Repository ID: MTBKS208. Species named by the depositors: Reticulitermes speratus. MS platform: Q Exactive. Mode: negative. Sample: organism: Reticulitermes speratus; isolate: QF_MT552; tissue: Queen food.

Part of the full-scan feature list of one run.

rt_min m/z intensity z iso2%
15.70 353.8827 2.0e4 - -
15.70 359.1716 1.8e4 - -
15.70 351.9051 1.8e4 - -
15.70 328.8427 1.7e4 - -
15.70 310.8577 1.4e4 - -
15.70 259.1188 1.4e4 - -
15.70 231.8710 1.3e4 - -
15.73 363.9561 2.6e4 - -
15.73 343.8936 1.8e4 - -
15.73 405.8645 1.3e4 - -
15.73 321.8725 1.2e4 - -
15.76 509.7979 4.6e4 - -
15.76 271.2281 1.6e4 - -
15.76 308.9056 1.2e4 - -
15.79 437.8151 2.7e4 - -
15.82 314.8516 1.3e4 - -
15.82 325.8622 1.2e4 - -
15.89 257.1395 1.3e4 - -
15.91 345.1557 1.4e4 - -
15.95 377.8444 2.0e4 - -
15.95 290.9341 1.3e4 - -
15.95 373.1508 1.1e4 - -
15.95 298.9140 1.1e4 - -
15.98 385.8341 1.7e4 - -
15.98 419.1931 1.5e4 - -
15.98 273.1345 1.2e4 - -
15.98 305.9262 1.2e4 - -
16.02 376.8915 1.5e4 - -
16.02 320.9514 1.1e4 - -
16.05 274.8590 9.5e4 - -
16.05 338.8744 8.9e4 1 -
16.05 290.8540 7.1e4 - -
16.05 262.8585 6.0e4 - -
16.05 278.8529 5.5e4 - -
16.05 475.8091 5.5e4 - -
16.05 351.8674 5.4e4 - -
16.05 388.8756 4.6e4 - -
16.05 323.9972 4.4e4 - -
16.05 246.8639 4.1e4 - -
16.05 344.8652 4.0e4 - -
16.05 360.8817 3.8e4 - -
16.05 378.7792 3.7e4 - -
16.05 493.8205 3.1e4 - -
16.05 457.7866 2.8e4 - -
16.05 225.9597 2.8e4 - -
16.05 334.8803 2.5e4 - -
16.05 392.8698 2.4e4 - -
16.05 264.0302 2.2e4 - -
16.05 417.2129 1.3e4 - -
16.05 418.8463 1.3e4 - -
16.09 359.1716 1.2e4 - -
16.09 240.9024 1.2e4 - -
16.12 460.1775 3.7e4 - -
16.12 366.8874 2.1e4 - -
16.15 328.9043 1.2e4 - -
16.18 281.8545 1.7e4 - -
16.18 315.1450 1.5e4 - -
16.18 249.1495 1.2e4 - -
16.22 313.0545 2.4e4 - -
16.22 271.1189 1.4e4 - -
16.22 387.8343 1.4e4 - -
16.22 453.8588 1.1e4 - -
16.25 437.8148 2.7e4 - -
16.25 371.9013 2.2e4 - -
16.25 381.8783 2.0e4 - -
16.25 424.8188 2.0e4 - -
16.25 391.1982 2.0e4 - -
16.25 285.1345 1.9e4 - -
16.25 384.0551 1.8e4 - -
16.25 315.8505 1.8e4 - -
16.25 302.8987 1.5e4 - -
16.25 387.8757 1.5e4 - -
16.25 226.9657 1.3e4 - -
16.25 303.1087 1.2e4 - -
16.25 231.0871 1.2e4 - -
16.32 521.2154 1.7e4 - -
16.32 449.8465 1.3e4 - -
16.35 357.1559 1.3e4 - -
16.35 358.8105 1.2e4 - -
16.35 341.1965 1.2e4 - -
16.39 278.9873 1.4e4 - -
16.39 265.1482 1.2e4 - -
16.42 449.3127 7.6e4 - -
16.42 337.9525 1.1e4 - -
16.42 411.0080 1.1e4 - -
16.48 486.7897 1.4e4 - -
16.48 371.0056 1.3e4 - -
16.56 434.8940 1.3e4 - -
16.56 243.0873 1.2e4 - -
16.56 389.1825 1.2e4 - -
16.56 239.1286 1.1e4 - -
16.59 681.2983 4.6e4 - -
16.62 382.0005 1.6e4 - -
16.62 303.1085 1.3e4 - -
16.62 403.1979 1.2e4 - -
16.66 479.8028 1.5e4 - -
16.66 299.1499 1.3e4 - -
16.69 306.9377 4.2e4 - -
16.69 327.9558 3.3e4 - -
16.69 489.2794 3.2e4 - -
